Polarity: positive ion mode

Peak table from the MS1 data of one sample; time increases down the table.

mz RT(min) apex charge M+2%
169.055 2.44 1.9e1 - -
100.512 2.44 9.1e0 - -
117.937 2.44 7.1e0 - -
187.073 2.45 8.1e0 - -
112.016 2.46 7.1e0 - -
143.967 2.47 1.0e1 - -
201.014 2.49 1.3e1 - -
130.011 2.49 5.3e0 - -
169.984 2.50 5.1e0 - -
102.093 2.52 1.8e1 - -
100.017 2.52 8.5e0 - -
110.019 2.52 6.1e0 - -
130.011 2.53 5.3e0 - -
140.996 2.54 5.1e0 - -
131.049 2.55 2.8e1 - -
103.059 2.55 1.1e1 - -
102.096 2.56 1.9e1 - -
145.933 2.56 1.6e1 - -
158.011 2.56 1.5e1 - -
186.955 2.57 1.6e1 - -
137.057 2.58 1.2e1 - -
434.157 2.59 1.7e1 - -
114.968 2.60 1.0e1 - -
145.937 2.61 1.2e1 - -
185.983 2.62 1.4e1 - -
139.970 2.62 6.1e0 - -
128.957 2.63 3.3e1 - -
102.012 2.63 5.1e0 - -
318.195 2.65 1.2e1 - -
227.103 2.66 1.4e1 - -
165.059 2.67 1.8e1 - -
130.012 2.69 9.3e0 - -
130.970 2.70 3.1e1 - -
112.016 2.70 7.1e0 - -
308.100 2.71 3.8e1 - -
221.125 2.71 3.4e1 - -
114.971 2.71 1.2e1 - -
155.004 2.71 3.0e1 - -
158.005 2.71 1.8e1 - -
422.158 2.71 1.4e1 - -
115.966 2.71 7.1e0 - -
138.987 2.71 5.1e0 - -
142.966 2.74 8.7e0 - -
159.962 2.74 6.1e0 - -
185.988 2.75 1.2e1 - -
143.964 2.75 1.1e1 - -
112.023 2.76 6.1e0 - -
404.157 2.77 4.7e1 - -
100.513 2.77 8.1e0 - -
114.966 2.77 7.1e0 - -
114.085 2.77 5.1e0 - -
111.018 2.78 1.6e1 - -
186.957 2.81 1.7e1 - -
112.021 2.81 7.1e0 - -
128.956 2.82 2.8e1 - -
155.002 2.82 2.6e1 - -
117.935 2.82 8.1e0 - -
185.988 2.83 7.1e0 - -
156.971 2.83 6.1e0 - -
132.105 2.85 1.6e1 - -
159.032 2.85 1.5e1 - -
185.937 2.86 5.9e0 - -
110.022 2.87 1.0e1 - -
155.007 2.88 2.5e1 - -
159.028 2.89 7.1e0 - -
116.072 2.89 6.1e0 - -
112.966 2.90 8.6e0 - -
229.976 2.91 5.1e0 - -
201.012 2.92 1.0e1 - -
243.140 2.93 3.1e1 - -
319.146 2.93 3.0e1 - -
100.510 2.93 7.1e0 - -
302.203 2.93 6.1e0 - -
111.020 2.93 2.1e1 - -
135.106 2.93 1.4e1 - -
112.975 2.95 5.1e0 - -
156.972 2.96 6.1e0 - -
111.986 2.97 8.1e0 - -
139.963 2.97 7.6e0 - -
332.221 2.97 6.4e0 - -
143.964 2.98 7.3e0 - -
189.052 2.98 5.1e0 - -
114.969 2.99 1.0e1 - -
186.961 3.02 2.0e1 - -
139.965 3.04 6.6e0 - -
110.017 3.06 1.3e1 - -
155.005 3.09 2.8e1 - -
166.085 3.09 6.1e0 - -
303.884 3.09 5.1e0 - -
169.981 3.09 8.2e0 - -
102.094 3.12 2.4e1 - -
265.163 3.12 1.9e1 - -
130.968 3.13 2.8e1 - -
128.956 3.14 3.2e1 - -
114.975 3.15 1.1e1 - -
229.162 3.17 2.2e1 - -
111.990 3.17 7.1e0 - -
185.983 3.18 1.1e1 - -
146.064 3.19 1.5e1 - -
139.969 3.19 8.1e0 - -
186.958 3.20 2.7e1 - -
163.094 3.20 5.1e0 - -
112.958 3.22 6.8e0 - -
787.182 3.23 1.7e1 - -
166.088 3.24 1.1e1 - -
102.091 3.25 2.4e1 - -
112.017 3.26 9.1e0 - -
143.959 3.28 8.1e0 - -
114.974 3.29 1.1e1 - -
111.973 3.29 8.1e0 - -
158.006 3.30 1.7e1 - -
110.020 3.32 1.3e1 - -
100.513 3.33 7.7e0 - -
201.011 3.34 1.2e1 - -
757.232 3.35 2.6e1 - -
112.018 3.37 1.1e1 - -
139.969 3.37 5.7e0 - -
551.924 3.40 2.2e1 - -
159.967 3.40 6.1e0 - -
130.969 3.41 3.0e1 - -
102.035 3.41 5.1e0 - -
568.112 3.42 1.3e1 - -
100.505 3.42 6.1e0 - -
139.991 3.44 5.1e0 - -
112.961 3.45 1.0e1 - -
185.986 3.46 1.8e1 - -
100.511 3.46 7.1e0 - -
787.237 3.47 2.8e1 - -
111.022 3.47 2.5e1 - -
158.009 3.47 1.7e1 - -
110.018 3.49 1.3e1 - -
114.089 3.49 6.1e0 - -
100.509 3.51 9.1e0 - -
201.008 3.52 1.4e1 - -
143.967 3.53 5.1e0 - -
332.033 3.56 1.1e1 - -
143.955 3.56 6.1e0 - -
182.989 3.58 8.8e0 - -
139.975 3.58 6.1e0 - -
102.015 3.59 1.0e1 - -
436.180 3.59 2.2e1 - -
186.962 3.59 2.0e1 - -
693.071 3.62 2.6e1 - -
177.059 3.64 4.0e1 - -
438.205 3.64 3.4e1 - -
102.022 3.64 8.1e0 - -
155.006 3.65 2.5e1 - -
114.977 3.65 8.1e0 - -
449.112 3.66 3.1e1 1 -
159.970 3.66 1.2e1 - -
100.511 3.66 1.1e1 - -
112.958 3.67 1.1e1 - -
102.093 3.68 2.2e1 - -
201.012 3.70 1.1e1 - -
139.967 3.70 7.1e0 - -
128.957 3.73 3.1e1 - -
158.003 3.73 1.8e1 - -
143.965 3.73 7.1e0 - -
155.001 3.75 2.3e1 - -
236.952 3.75 6.1e0 - -
117.936 3.75 6.1e0 - -
114.974 3.75 9.6e0 - -
115.967 3.76 9.4e0 - -
172.000 3.76 7.1e0 - -
265.162 3.77 3.8e1 - -
410.181 3.77 8.1e0 - -
345.214 3.79 7.3e0 - -
613.149 3.80 3.9e1 - -
680.076 3.81 2.3e1 - -
182.985 3.83 1.3e1 - -
158.004 3.85 2.1e1 - -
603.154 3.85 1.6e1 - -
1145.298 3.86 1.7e1 - -
1161.296 3.86 1.2e1 - -
100.507 3.86 5.1e0 - -
130.012 3.87 9.1e0 - -
117.970 3.88 5.1e0 - -
115.960 3.90 8.1e0 - -
724.102 3.91 3.4e1 - -
130.007 3.91 1.1e1 - -
556.603 3.91 6.1e0 - -
544.024 3.92 6.1e0 - -
627.151 3.92 2.7e1 - -
145.938 3.93 1.0e1 - -
115.966 3.93 9.4e0 - -
110.022 3.95 1.2e1 - -
186.962 3.96 3.0e1 - -
111.982 3.96 1.2e1 - -
757.229 3.97 3.9e1 - -
128.953 4.00 3.1e1 - -
102.096 4.00 1.9e1 - -
115.963 4.00 1.0e1 - -
100.013 4.00 5.1e0 - -
158.004 4.03 1.8e1 - -
182.990 4.03 1.1e1 - -
159.975 4.03 8.1e0 - -
169.981 4.04 1.0e1 - -
433.121 4.05 3.7e1 - -
114.074 4.05 6.1e0 - -
155.003 4.07 2.7e1 - -
787.217 4.08 3.6e1 - -
610.251 4.10 2.1e1 - -
102.093 4.12 2.2e1 - -
143.971 4.13 8.1e0 - -
310.038 4.14 1.9e1 - -
112.018 4.14 1.2e1 - -
619.083 4.15 3.0e1 - -
591.616 4.15 2.0e1 - -
102.010 4.15 1.1e1 - -
143.043 4.15 6.1e0 - -
664.085 4.16 2.2e1 - -
158.008 4.16 1.5e1 - -
603.119 4.16 1.5e1 - -
112.021 4.17 1.1e1 - -
186.961 4.19 2.1e1 - -
199.065 4.19 1.2e1 - -
181.053 4.19 4.0e1 - -
159.105 4.19 1.9e1 - -
130.017 4.19 8.3e0 - -
155.000 4.20 2.3e1 - -
111.983 4.23 1.2e1 - -
159.971 4.23 1.1e1 - -
145.936 4.23 8.6e0 - -
237.194 4.25 3.4e1 - -
130.008 4.27 1.1e1 - -
648.585 4.28 2.4e1 - -
449.117 4.28 1.6e1 - -
646.078 4.29 1.6e1 - -
529.048 4.30 3.8e1 - -
690.086 4.30 1.7e1 - -
182.982 4.31 1.4e1 - -
627.187 4.31 6.0e0 - -
155.006 4.32 2.4e1 - -
100.510 4.33 1.0e1 - -
111.967 4.33 6.1e0 - -
143.041 4.33 5.1e0 - -
145.931 4.34 8.1e0 - -
110.019 4.35 1.3e1 - -
579.172 4.35 7.1e0 - -
128.956 4.35 3.6e1 - -
145.940 4.35 7.1e0 - -
112.016 4.36 1.9e1 - -
143.962 4.36 1.3e1 - -
184.986 4.37 7.1e0 - -
179.075 4.38 3.5e1 - -
185.987 4.38 1.5e1 - -
179.071 4.39 3.9e1 - -
102.094 4.39 2.1e1 - -
197.087 4.39 2.1e1 - -
115.968 4.39 9.1e0 - -
519.240 4.39 5.1e0 - -
813.137 4.40 8.1e0 - -
449.117 4.40 6.1e0 - -
840.129 4.41 3.4e1 - -
617.326 4.41 6.1e0 - -
841.130 4.42 3.4e1 - -
559.056 4.42 3.0e1 - -
651.614 4.42 2.6e1 2 -
819.214 4.43 2.9e1 - -
623.124 4.43 2.3e1 - -
832.120 4.43 5.1e0 - -
235.183 4.44 1.7e1 - -
177.055 4.44 1.0e1 - -
786.594 4.44 8.1e0 - -
737.079 4.48 2.4e1 - -
139.971 4.48 1.0e1 - -
130.969 4.49 4.1e1 - -
737.418 4.49 1.5e1 - -
611.153 4.49 1.2e1 - -
111.967 4.49 6.1e0 - -
171.994 4.50 6.1e0 - -
111.521 4.51 9.0e0 - -
597.204 4.52 1.2e1 - -
596.172 4.52 3.1e1 - -
715.145 4.53 3.7e1 - -
155.002 4.54 2.6e1 - -
110.024 4.54 1.1e1 - -
102.034 4.54 6.2e0 - -
579.165 4.55 3.4e1 - -
201.120 4.55 1.0e1 - -
111.021 4.56 3.6e1 - -
115.975 4.56 7.1e0 - -
147.051 4.57 9.1e0 - -
100.510 4.57 9.1e0 - -
757.194 4.58 1.7e1 - -
102.013 4.58 1.2e1 - -
171.997 4.58 6.1e0 - -
100.013 4.59 8.1e0 - -
128.955 4.60 3.2e1 - -
111.986 4.60 1.4e1 - -
149.962 4.60 5.1e0 - -
185.986 4.61 1.4e1 - -
143.961 4.61 1.4e1 - -
130.012 4.61 8.1e0 - -
114.978 4.61 8.1e0 - -
130.967 4.62 4.5e1 - -
186.964 4.62 2.6e1 - -
110.020 4.62 1.5e1 - -
233.086 4.63 2.4e1 - -
156.964 4.64 6.1e0 - -
171.151 4.64 5.1e0 - -
596.175 4.65 1.5e1 - -
593.155 4.66 3.3e1 - -
609.178 4.66 1.8e1 - -
128.958 4.68 3.4e1 - -
165.055 4.68 3.0e1 - -
289.995 4.68 2.2e1 - -
130.010 4.72 9.2e0 - -
111.524 4.74 5.1e0 - -
112.958 4.74 6.1e0 - -
625.201 4.75 1.5e1 - -
102.093 4.76 2.6e1 - -
111.984 4.76 1.7e1 - -
142.966 4.76 1.3e1 - -
344.265 4.76 1.2e1 - -
154.999 4.79 2.6e1 - -
595.165 4.79 2.5e1 - -
100.505 4.79 1.4e1 - -
186.959 4.80 3.0e1 - -
114.974 4.80 1.4e1 - -
112.019 4.82 1.7e1 - -
185.984 4.82 1.5e1 - -
112.963 4.82 8.1e0 - -
115.969 4.84 9.4e0 - -
165.058 4.85 2.5e1 - -
624.290 4.85 1.4e1 - -
149.947 4.85 7.1e0 - -
834.188 4.85 1.3e1 - -
855.135 4.86 3.9e1 - -
827.137 4.86 2.8e1 - -
809.627 4.87 1.7e1 - -
649.096 4.88 3.0e1 - -
1597.318 4.88 1.7e1 - -
648.081 4.89 3.3e1 - -
1594.361 4.89 2.6e1 - -
110.015 4.89 1.2e1 - -
102.015 4.90 7.1e0 - -
130.970 4.90 4.5e1 - -
366.197 4.92 6.1e0 - -
185.989 4.93 1.3e1 - -
111.982 4.94 1.0e1 - -
117.958 4.95 8.1e0 - -
158.005 4.96 2.0e1 - -
182.987 4.96 1.8e1 - -
273.167 4.96 1.6e1 - -
139.965 4.96 1.3e1 - -
112.020 4.96 1.9e1 - -
595.175 4.97 2.5e1 - -
117.941 4.98 7.8e0 - -
169.975 4.98 5.1e0 - -
236.946 4.98 5.1e0 - -
671.186 4.99 3.3e1 - -
577.162 5.00 3.2e1 - -
114.977 5.00 1.1e1 - -
102.090 5.01 2.1e1 - -
159.964 5.01 9.1e0 - -
577.150 5.03 3.0e1 - -
569.831 5.03 2.6e1 - -
100.509 5.03 1.8e1 - -
184.991 5.04 7.4e0 - -
115.970 5.06 1.6e1 - -
102.018 5.06 1.2e1 - -
201.016 5.08 1.6e1 - -
347.076 5.09 3.6e1 - -
111.984 5.09 1.6e1 - -
177.055 5.10 1.1e1 - -
142.965 5.11 1.2e1 - -
144.994 5.11 6.1e0 - -
111.519 5.13 5.1e0 - -
838.407 5.14 5.1e0 - -
114.971 5.15 1.2e1 - -
186.963 5.16 3.1e1 - -
111.990 5.16 2.2e1 - -
102.011 5.17 7.7e0 - -
799.173 5.18 3.5e1 - -
114.976 5.18 1.1e1 - -
607.178 5.18 6.1e0 - -
143.043 5.18 6.1e0 - -
241.889 5.18 9.1e0 - -
520.195 5.19 1.0e1 - -
503.199 5.20 2.1e1 - -
112.016 5.20 2.1e1 - -
201.010 5.21 1.4e1 - -
786.208 5.22 8.0e0 - -
126.961 5.22 5.1e0 - -
155.004 5.23 4.2e1 - -
102.014 5.23 1.0e1 - -
139.985 5.23 6.1e0 - -
401.167 5.23 1.2e1 - -
743.260 5.24 7.1e0 - -
114.071 5.24 6.9e0 - -
145.933 5.25 1.7e1 - -
143.961 5.26 1.0e1 - -
741.214 5.27 1.3e1 - -
772.225 5.27 1.0e1 - -
401.157 5.29 2.0e1 - -
588.083 5.30 4.7e1 - -
525.137 5.30 2.3e1 - -
181.054 5.32 6.1e0 - -
130.966 5.34 3.0e1 - -
